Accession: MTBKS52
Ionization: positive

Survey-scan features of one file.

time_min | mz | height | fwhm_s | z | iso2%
14.16 | 182.963 | 3.6e1 | 9 | - | -
14.16 | 685.081 | 1.5e1 | 5 | - | -
14.16 | 927.171 | 1.4e1 | 4 | - | -
14.16 | 542.156 | 2.8e1 | 4 | - | -
14.17 | 817.353 | 2.7e1 | 6 | - | -
14.18 | 749.373 | 2.6e1 | 4 | - | -
14.19 | 742.459 | 5.9e1 | 5 | - | -
14.19 | 417.217 | 3.7e1 | 9 | - | -
14.19 | 498.284 | 3.3e1 | 4 | - | -
14.20 | 270.592 | 4.1e1 | 4 | - | -
14.20 | 536.160 | 2.8e1 | 9 | - | -
14.20 | 743.448 | 2.7e1 | 5 | - | -
14.20 | 613.168 | 1.5e1 | 8 | - | -
14.21 | 811.478 | 1.9e1 | 5 | - | -
14.22 | 756.471 | 6.4e1 | 5 | - | -
14.22 | 290.600 | 5.3e1 | 4 | - | -
14.22 | 988.430 | 2.6e1 | 3 | - | -
14.22 | 273.078 | 1.9e1 | 5 | - | -
14.22 | 304.967 | 1.3e1 | 4 | - | -
14.22 | 987.462 | 4.4e1 | 7 | - | -
14.22 | 693.405 | 4.1e1 | 9 | - | -
14.22 | 182.961 | 3.5e1 | 5 | - | -
14.22 | 243.877 | 2.6e1 | 10 | - | -
14.22 | 707.347 | 2.3e1 | 5 | - | -
14.22 | 739.868 | 1.8e1 | 5 | - | -
14.23 | 1249.542 | 3.6e1 | 6 | - | -
14.23 | 271.177 | 3.5e1 | 5 | - | -
14.23 | 1193.674 | 2.3e1 | 4 | - | -
14.23 | 142.993 | 1.9e1 | 2 | - | -
14.23 | 624.293 | 1.9e1 | 4 | - | -
14.24 | 385.169 | 4.7e1 | 5 | - | -
14.24 | 813.331 | 2.9e1 | 8 | - | -
14.24 | 667.353 | 2.9e1 | 3 | - | -
14.24 | 272.081 | 2.5e1 | 7 | - | -
14.24 | 626.771 | 2.5e1 | 7 | - | -
14.24 | 551.391 | 2.0e1 | 6 | - | -
14.24 | 687.072 | 1.5e1 | 3 | - | -
14.25 | 625.280 | 7.3e1 | 7 | 2 | -
14.25 | 269.089 | 3.4e1 | 14 | - | -
14.25 | 1022.390 | 3.3e1 | 4 | - | -
